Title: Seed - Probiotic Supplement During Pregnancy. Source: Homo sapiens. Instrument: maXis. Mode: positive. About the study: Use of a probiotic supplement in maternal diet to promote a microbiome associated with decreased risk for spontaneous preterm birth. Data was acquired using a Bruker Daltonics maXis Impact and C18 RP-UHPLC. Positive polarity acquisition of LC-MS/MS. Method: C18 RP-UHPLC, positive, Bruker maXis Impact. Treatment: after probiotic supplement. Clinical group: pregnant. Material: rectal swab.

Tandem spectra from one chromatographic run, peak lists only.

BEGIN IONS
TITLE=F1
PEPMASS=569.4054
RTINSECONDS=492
117.0917 2
175.1342 2
313.2021 1
331.2120 2
368.3529 2
566.3964 2
567.2628 2
567.3160 2
567.3939 8
569.4069 100
END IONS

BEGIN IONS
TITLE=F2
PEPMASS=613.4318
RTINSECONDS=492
317.1726 4
351.1452 2
389.1756 2
561.2336 2
609.9107 2
610.3446 7
610.4034 4
611.3370 3
611.4155 5
613.4250 100
END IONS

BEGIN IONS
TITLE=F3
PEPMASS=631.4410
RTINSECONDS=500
177.1263 1
233.1924 1
305.1728 1
335.2201 1
336.2213 1
628.4442 2
628.9024 1
629.4531 3
629.8761 1
631.4424 100
END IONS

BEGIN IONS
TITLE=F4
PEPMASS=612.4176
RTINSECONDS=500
259.0387 2
283.2649 5
315.0978 3
317.1718 4
609.3469 14
609.4717 3
609.9067 2
610.3438 8
610.4014 2
612.4156 100
END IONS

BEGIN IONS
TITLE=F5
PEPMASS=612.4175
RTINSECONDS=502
269.1387 3
315.1040 3
315.1674 1
317.1737 3
417.2432 2
609.3408 17
609.4099 6
610.3469 11
610.4224 3
612.4178 100
END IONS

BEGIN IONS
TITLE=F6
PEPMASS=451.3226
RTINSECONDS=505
109.1024 53
177.0515 62
437.3409 100
449.3337 66
END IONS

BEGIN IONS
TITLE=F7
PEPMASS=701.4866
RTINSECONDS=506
337.1066 1
409.2761 1
439.3781 3
440.3809 1
698.4349 1
698.5258 1
699.3979 2
699.4458 1
699.4898 1
701.4857 100
END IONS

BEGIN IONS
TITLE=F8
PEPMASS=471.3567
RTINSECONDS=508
107.0865 54
109.1015 100
119.0861 60
121.1027 80
147.1178 64
194.9422 54
233.1550 50
411.3227 71
425.3474 67
469.3615 88
END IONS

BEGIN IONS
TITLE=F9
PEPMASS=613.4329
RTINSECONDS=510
213.1155 1
317.1784 6
318.1811 2
327.2296 1
610.3470 3
610.4487 1
611.4095 14
611.5253 1
611.9099 10
613.4325 100
END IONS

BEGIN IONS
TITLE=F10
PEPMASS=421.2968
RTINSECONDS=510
421.2953 100
END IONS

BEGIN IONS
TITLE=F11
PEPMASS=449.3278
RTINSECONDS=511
163.1511 4
446.3130 5
447.2949 7
447.3375 4
449.3272 100
END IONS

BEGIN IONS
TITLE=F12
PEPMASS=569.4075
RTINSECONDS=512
142.9378 2
465.2816 3
566.4246 3
567.3835 6
567.4266 5
567.8779 3
569.4059 100
END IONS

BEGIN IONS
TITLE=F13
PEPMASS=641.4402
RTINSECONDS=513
305.1281 1
305.1604 3
325.2006 2
545.3502 1
638.4163 3
638.4645 2
639.3186 1
639.3801 3
639.4402 3
641.4399 100
END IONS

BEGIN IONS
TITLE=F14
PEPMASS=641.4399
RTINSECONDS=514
305.1617 2
325.2018 1
545.3429 1
638.4241 1
638.5497 1
639.3414 1
639.4268 2
641.4412 100
END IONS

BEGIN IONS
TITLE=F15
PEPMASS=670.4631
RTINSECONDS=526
115.0667 1
171.1037 1
667.0812 2
667.4172 3
667.5082 3
667.9304 1
668.4494 2
668.5275 1
670.4634 100
END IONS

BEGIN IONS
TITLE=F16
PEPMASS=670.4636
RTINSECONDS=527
445.2715 1
619.7224 1
667.0831 1
667.4700 2
668.0956 1
668.4223 1
668.5075 1
668.5397 1
670.4644 100
END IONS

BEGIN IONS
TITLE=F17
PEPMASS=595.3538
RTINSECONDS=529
465.2208 4
466.2189 2
483.2306 3
493.2900 2
539.2896 12
540.2960 4
593.3449 4
593.4066 4
593.5185 21
595.3539 100
END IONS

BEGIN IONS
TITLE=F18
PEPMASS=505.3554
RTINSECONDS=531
249.1114 5
463.3296 4
490.4459 4
502.3550 3
503.3395 3
505.3582 100
END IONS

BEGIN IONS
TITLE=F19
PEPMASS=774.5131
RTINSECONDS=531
321.2157 1
459.3311 2
527.2536 1
643.2707 1
771.4768 1
771.5386 2
772.4455 1
774.5131 100
END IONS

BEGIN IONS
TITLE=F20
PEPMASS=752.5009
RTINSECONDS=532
133.0881 1
333.1912 1
337.1064 1
710.7856 1
748.5760 1
749.4204 1
749.5102 1
750.5136 1
750.6248 1
752.4995 100
END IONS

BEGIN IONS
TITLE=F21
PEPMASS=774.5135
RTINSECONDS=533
337.1111 23
338.1114 5
459.3293 100
460.3358 25
461.3414 5
704.6501 2
730.9908 3
771.4879 2
772.5560 4
774.5196 17
END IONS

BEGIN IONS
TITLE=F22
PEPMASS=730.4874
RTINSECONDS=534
184.0775 1
337.1103 1
727.4558 1
727.5506 1
728.5245 1
730.4877 100
END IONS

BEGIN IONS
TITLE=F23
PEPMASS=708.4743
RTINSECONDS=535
133.0891 1
177.1162 1
365.1401 1
423.3660 1
705.4821 2
705.6267 1
706.1575 4
706.4874 5
706.8274 2
708.4730 100
END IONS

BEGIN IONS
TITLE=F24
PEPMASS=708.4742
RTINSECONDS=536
143.1097 1
337.1080 1
365.1418 1
705.4697 5
705.6414 1
705.9771 1
706.1594 4
706.4888 8
706.8275 6
708.4738 100
END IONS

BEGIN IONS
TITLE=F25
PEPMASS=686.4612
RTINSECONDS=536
479.2673 1
497.2755 1
686.4600 100
END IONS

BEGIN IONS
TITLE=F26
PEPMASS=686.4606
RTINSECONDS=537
117.0942 2
133.0882 1
313.1959 1
479.2662 1
683.4220 1
683.4772 1
684.4468 1
684.9281 1
686.4599 100
END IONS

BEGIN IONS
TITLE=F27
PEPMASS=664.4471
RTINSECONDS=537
661.4730 1
662.4671 1
664.4465 100
END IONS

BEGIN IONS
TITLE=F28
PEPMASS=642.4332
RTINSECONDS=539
639.3253 1
640.4510 1
642.4329 100
END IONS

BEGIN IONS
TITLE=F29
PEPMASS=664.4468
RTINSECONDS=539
211.0956 1
280.2679 2
311.3066 1
337.1040 1
609.3425 1
661.3859 1
661.4733 5
662.4329 2
662.4745 3
664.4478 100
END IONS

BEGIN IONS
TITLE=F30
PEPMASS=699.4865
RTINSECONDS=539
184.0774 1
389.2574 1
401.2383 1
620.4263 1
664.4466 1
664.9464 2
696.4783 1
697.5016 1
697.5962 1
699.4857 100
END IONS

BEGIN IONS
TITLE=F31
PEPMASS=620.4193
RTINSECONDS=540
331.9588 5
393.9763 8
413.9839 6
415.9785 5
455.9940 8
475.9992 9
477.9946 14
540.0134 36
558.0240 12
620.4189 100
END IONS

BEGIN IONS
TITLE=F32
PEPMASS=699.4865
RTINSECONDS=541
496.3289 1
598.4083 1
620.4177 1
620.9269 1
696.4684 1
697.4714 1
697.5241 1
699.4845 100
END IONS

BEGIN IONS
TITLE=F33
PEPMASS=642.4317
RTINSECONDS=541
87.0456 5
317.1802 6
325.1981 4
326.2130 4
596.4435 4
639.3248 7
639.4650 7
640.3209 4
640.4554 6
642.4336 100
END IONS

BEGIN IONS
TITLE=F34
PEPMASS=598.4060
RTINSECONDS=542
595.4174 1
595.5233 1
598.4055 100
END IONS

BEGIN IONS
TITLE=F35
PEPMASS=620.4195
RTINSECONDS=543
393.9753 20
413.9831 14
415.9786 12
455.9949 17
475.9995 24
477.9971 34
540.0143 100
541.0153 13
558.0251 35
620.4198 27
END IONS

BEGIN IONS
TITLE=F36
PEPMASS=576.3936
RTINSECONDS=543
575.4087 2
576.3921 100
END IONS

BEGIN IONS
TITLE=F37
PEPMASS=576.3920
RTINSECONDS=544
574.3965 1
576.3918 100
END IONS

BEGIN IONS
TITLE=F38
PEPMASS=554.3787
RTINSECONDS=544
89.0613 1
133.0888 1
551.3995 1
551.6365 3
552.3909 1
554.3782 100
END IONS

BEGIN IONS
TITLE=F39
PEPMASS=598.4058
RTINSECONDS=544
97.1039 4
137.1358 4
595.4235 12
595.5303 12
596.4177 11
598.4066 100
END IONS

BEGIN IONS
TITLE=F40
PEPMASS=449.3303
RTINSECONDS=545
434.3673 10
447.3273 100
END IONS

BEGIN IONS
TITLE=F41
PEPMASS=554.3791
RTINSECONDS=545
89.0629 1
133.0887 1
551.3433 1
551.3979 2
551.6387 2
552.4019 1
552.6439 1
554.3781 100
END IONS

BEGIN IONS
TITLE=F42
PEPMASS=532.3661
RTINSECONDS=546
133.0885 1
532.3641 100
END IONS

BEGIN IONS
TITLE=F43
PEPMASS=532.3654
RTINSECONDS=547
518.4796 1
530.3932 1
532.3640 100
END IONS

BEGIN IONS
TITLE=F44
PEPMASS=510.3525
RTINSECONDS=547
133.0874 1
177.1135 1
490.4425 1
508.3955 1
508.4985 1
510.3510 100
END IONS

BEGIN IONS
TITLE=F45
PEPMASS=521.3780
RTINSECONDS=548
365.1417 7
381.3395 9
504.4555 9
519.3721 100
519.4866 8
END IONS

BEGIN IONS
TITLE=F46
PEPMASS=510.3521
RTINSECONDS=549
133.0884 1
256.2687 2
283.2714 2
467.3516 3
468.3640 1
490.4351 1
507.3687 1
507.4864 2
508.4875 1
510.3505 100
END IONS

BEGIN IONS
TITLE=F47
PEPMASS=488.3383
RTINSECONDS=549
411.3756 1
488.3386 100
END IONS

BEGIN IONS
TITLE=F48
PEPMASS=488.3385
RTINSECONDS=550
89.0628 5
233.1163 10
235.1301 7
411.3673 30
412.3741 10
485.3772 5
486.3584 6
486.4062 5
488.3380 100
END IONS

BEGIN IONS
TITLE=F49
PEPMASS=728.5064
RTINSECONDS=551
337.1084 1
702.4615 1
724.9778 5
725.4818 5
725.8291 1
725.9702 1
726.1664 1
726.5126 1
726.6291 1
728.5062 100
END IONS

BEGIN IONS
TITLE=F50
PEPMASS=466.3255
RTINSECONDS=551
463.3519 8
466.3255 100
END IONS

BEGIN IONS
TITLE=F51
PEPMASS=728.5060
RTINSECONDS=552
724.9685 1
725.4846 2
725.5552 1
725.8329 1
726.1631 1
726.4300 1
726.5178 1
728.5049 100
END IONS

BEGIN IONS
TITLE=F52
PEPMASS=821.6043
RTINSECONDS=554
477.3559 1
818.5411 1
818.6122 1
819.4576 1
819.5403 2
820.0269 2
821.6049 100
END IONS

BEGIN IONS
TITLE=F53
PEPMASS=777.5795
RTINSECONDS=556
184.0754 1
337.1124 1
413.2719 1
609.4885 1
774.5162 1
774.5628 1
775.5056 4
775.6393 1
776.0099 1
777.5790 100
END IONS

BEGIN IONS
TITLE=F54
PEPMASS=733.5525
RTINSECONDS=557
261.1118 1
337.1120 1
729.4971 2
730.0095 8
730.5131 3
731.0131 1
731.4155 1
731.4861 3
731.9905 1
733.5522 100
END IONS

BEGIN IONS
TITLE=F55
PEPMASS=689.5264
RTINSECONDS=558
223.0278 1
225.0422 3
279.0173 1
297.0288 5
298.0291 1
315.0396 1
337.1118 1
687.4807 2
687.9570 1
689.5255 100
END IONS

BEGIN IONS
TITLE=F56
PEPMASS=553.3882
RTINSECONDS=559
298.3521 1
550.6332 19
551.3325 1
551.4020 1
551.6389 8
553.3876 100
END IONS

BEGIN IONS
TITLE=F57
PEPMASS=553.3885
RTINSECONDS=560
184.8880 1
550.4989 1
550.6350 17
551.3605 2
551.4293 2
551.4729 1
551.6357 8
553.3885 100
END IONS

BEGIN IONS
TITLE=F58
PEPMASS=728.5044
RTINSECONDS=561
337.1093 11
568.4959 4
725.5062 25
725.8426 26
726.1757 23
726.4941 15
726.5782 5
726.9988 4
728.5021 100
END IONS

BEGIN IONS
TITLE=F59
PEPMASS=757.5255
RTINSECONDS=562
115.9649 1
365.1378 2
457.3153 1
754.5013 1
754.6105 1
755.4962 1
755.5762 3
757.5267 100
END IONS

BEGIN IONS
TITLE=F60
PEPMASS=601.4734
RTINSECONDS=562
345.2083 3
411.3734 3
598.4515 3
599.4225 4
599.4803 5
601.4720 100
END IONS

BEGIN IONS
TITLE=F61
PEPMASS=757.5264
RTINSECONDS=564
754.5516 1
755.5127 1
755.5804 1
757.5263 100
END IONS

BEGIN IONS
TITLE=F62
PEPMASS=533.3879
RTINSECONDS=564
249.1168 1
318.7939 2
363.7979 2
381.8030 3
408.7831 2
426.8118 2
530.4017 2
531.3840 11
533.3870 100
END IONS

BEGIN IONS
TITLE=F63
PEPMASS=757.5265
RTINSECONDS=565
756.5172 3
757.0162 3
757.3980 1
757.5263 100
END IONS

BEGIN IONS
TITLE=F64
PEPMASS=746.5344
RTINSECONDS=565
117.0929 70
175.1346 59
186.1266 38
233.1773 40
389.2538 77
447.2958 100
505.3430 92
563.3840 73
621.4246 56
679.4679 49
END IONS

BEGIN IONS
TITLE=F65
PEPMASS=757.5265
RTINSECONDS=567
756.5178 6
757.0196 4
757.5266 100
757.9053 1
END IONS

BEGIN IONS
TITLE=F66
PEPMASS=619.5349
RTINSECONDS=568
331.9568 9
393.9755 17
413.9814 14
415.9765 10
455.9917 18
476.0005 19
477.9969 32
540.0130 100
558.0234 30
619.5356 28
END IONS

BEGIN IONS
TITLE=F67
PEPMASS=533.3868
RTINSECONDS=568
121.1041 1
318.7912 3
363.7954 4
381.8037 2
408.7920 2
426.8057 2
453.7811 1
518.4857 3
531.3925 13
533.3888 100
END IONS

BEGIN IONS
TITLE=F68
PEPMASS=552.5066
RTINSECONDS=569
263.2421 6
277.2211 6
280.2660 22
314.2814 5
549.3119 5
549.4130 7
549.4907 9
550.4197 5
550.4965 6
550.6364 100
END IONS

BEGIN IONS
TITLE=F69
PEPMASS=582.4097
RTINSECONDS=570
184.8927 1
558.0181 1
579.4364 2
580.4146 2
580.5273 1
582.4083 100
END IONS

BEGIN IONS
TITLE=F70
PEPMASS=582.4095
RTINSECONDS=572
143.1072 1
579.4159 1
580.4299 1
582.4084 100
END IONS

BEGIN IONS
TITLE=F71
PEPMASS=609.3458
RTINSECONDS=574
355.0755 2
582.9125 3
606.4486 3
606.5294 3
607.3319 29
607.4283 3
607.5283 2
609.3447 100
END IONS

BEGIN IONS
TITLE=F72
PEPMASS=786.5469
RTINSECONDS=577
785.5422 2
785.6227 2
786.0424 3
786.5469 100
786.8088 1
786.8732 1
786.9183 1
END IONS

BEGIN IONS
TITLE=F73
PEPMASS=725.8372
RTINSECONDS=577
276.2693 2
411.3687 9
722.5443 2
722.6085 4
723.5072 3
725.8351 100
END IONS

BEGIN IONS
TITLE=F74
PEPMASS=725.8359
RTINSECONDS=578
177.1665 2
337.1104 2
411.3659 7
423.3712 2
525.3584 2
722.6120 2
723.5037 2
723.5631 3
723.6212 3
725.8374 100
END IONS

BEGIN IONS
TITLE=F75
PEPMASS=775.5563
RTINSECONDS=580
117.0926 88
157.1060 53
175.1348 45
389.2545 100
447.2971 99
505.3407 71
563.3821 82
621.4276 48
679.4651 48
737.5090 66
END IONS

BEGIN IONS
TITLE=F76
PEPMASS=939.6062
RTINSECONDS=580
184.8902 1
337.1158 1
937.1477 1
937.5807 6
939.6058 100
END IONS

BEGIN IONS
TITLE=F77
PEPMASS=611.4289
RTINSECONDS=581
80.9488 2
608.3345 4
609.3469 78
609.4839 2
611.4293 100
END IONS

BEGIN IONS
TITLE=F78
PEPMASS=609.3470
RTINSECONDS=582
175.1166 1
423.3665 1
595.6100 1
606.3115 1
606.5206 2
607.3287 29
607.4307 2
607.4710 4
607.5320 3
609.3449 100
END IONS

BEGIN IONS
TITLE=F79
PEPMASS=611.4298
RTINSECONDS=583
608.3334 3
609.3463 36
609.4741 1
611.4299 100
END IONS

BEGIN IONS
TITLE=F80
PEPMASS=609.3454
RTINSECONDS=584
313.2828 2
337.1167 2
407.3751 2
606.4414 5
606.5280 5
607.2035 3
607.3318 26
607.5308 6
609.3458 100
END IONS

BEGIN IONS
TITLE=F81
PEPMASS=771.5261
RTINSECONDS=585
115.0766 2
117.0920 3
175.1373 3
447.3000 4
505.3345 2
563.3817 3
621.4302 3
737.5045 4
769.6807 2
771.5242 100
END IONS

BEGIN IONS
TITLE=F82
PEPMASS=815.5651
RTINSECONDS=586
278.2509 2
296.2577 1
356.3565 1
365.1413 1
552.5485 1
621.4257 1
634.5786 2
652.5999 2
813.5296 2
815.5685 100
END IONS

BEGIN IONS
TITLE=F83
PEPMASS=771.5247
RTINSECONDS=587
421.2270 3
505.3348 3
748.5261 3
749.0414 3
769.6022 4
771.5226 100
END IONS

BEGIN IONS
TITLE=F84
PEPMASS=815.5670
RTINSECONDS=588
117.0936 1
186.1268 1
278.2513 1
634.5822 2
635.5883 1
652.5922 1
653.6042 1
815.5679 100
END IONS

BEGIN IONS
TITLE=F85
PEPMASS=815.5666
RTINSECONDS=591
814.5614 6
815.0607 5
815.5677 100
815.9117 1
END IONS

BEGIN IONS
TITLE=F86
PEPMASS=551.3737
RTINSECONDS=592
105.0706 3
115.9686 3
264.2753 4
530.4808 4
532.4966 3
549.3505 4
549.4252 6
549.4925 56
551.3750 100
END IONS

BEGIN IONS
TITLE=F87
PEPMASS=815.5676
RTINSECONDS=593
814.5606 8
815.0601 7
815.5679 100
815.8411 1
END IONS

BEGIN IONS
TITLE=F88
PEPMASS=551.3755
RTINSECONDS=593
233.1234 6
247.0474 8
249.0636 6
298.3516 8
530.4817 5
548.4012 5
548.4749 8
548.5339 4
549.4899 74
551.3755 100
END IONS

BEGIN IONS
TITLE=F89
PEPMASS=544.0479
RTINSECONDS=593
157.1063 8
175.1312 9
261.1491 100
262.1530 17
313.1978 7
331.2134 8
351.7307 9
380.2480 12
447.2951 14
505.3386 10
END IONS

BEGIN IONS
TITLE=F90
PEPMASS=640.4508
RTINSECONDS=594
80.9500 1
337.1116 1
619.4680 1
637.5102 3
638.4324 1
638.5054 1
640.4503 100
END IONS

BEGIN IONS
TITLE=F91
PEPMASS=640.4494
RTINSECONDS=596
637.4655 1
637.5419 1
638.4825 1
638.5135 1
640.4493 100
END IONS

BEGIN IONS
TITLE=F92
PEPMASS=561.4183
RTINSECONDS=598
262.2545 10
275.1269 4
284.8185 4
337.1082 4
559.3971 11
561.4154 100
END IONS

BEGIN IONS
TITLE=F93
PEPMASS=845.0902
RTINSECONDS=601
157.1032 1
841.6818 2
842.6860 1
843.5806 7
845.0897 100
END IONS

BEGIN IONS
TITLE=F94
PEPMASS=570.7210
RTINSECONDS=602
283.2666 4
315.1596 5
417.3387 4
490.0144 2
534.3917 3
563.3849 3
570.7209 100
END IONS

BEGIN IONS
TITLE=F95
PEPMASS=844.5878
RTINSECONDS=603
447.2955 1
841.6774 1
842.6871 1
844.5869 100
END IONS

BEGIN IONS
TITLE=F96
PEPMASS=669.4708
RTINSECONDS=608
311.3008 1
337.1064 1
365.1368 1
411.3659 1
666.4739 1
666.5400 1
667.4301 1
667.4927 1
667.5536 1
669.4705 100
END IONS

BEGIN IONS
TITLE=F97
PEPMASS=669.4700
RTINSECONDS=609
312.3005 1
411.3736 1
667.4868 1
669.4698 100
END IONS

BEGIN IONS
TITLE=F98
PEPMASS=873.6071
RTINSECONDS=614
583.8923 1
679.4631 1
871.5941 1
873.6072 100
END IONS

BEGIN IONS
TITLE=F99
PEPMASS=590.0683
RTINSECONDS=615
174.0711 3
174.1321 3
232.1191 3
285.0140 2
305.1809 2
532.4885 2
588.4323 3
588.5150 4
590.0684 100
END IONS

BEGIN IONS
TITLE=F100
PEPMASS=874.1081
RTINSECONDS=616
117.0922 1
679.4622 1
872.6001 7
874.1091 100
END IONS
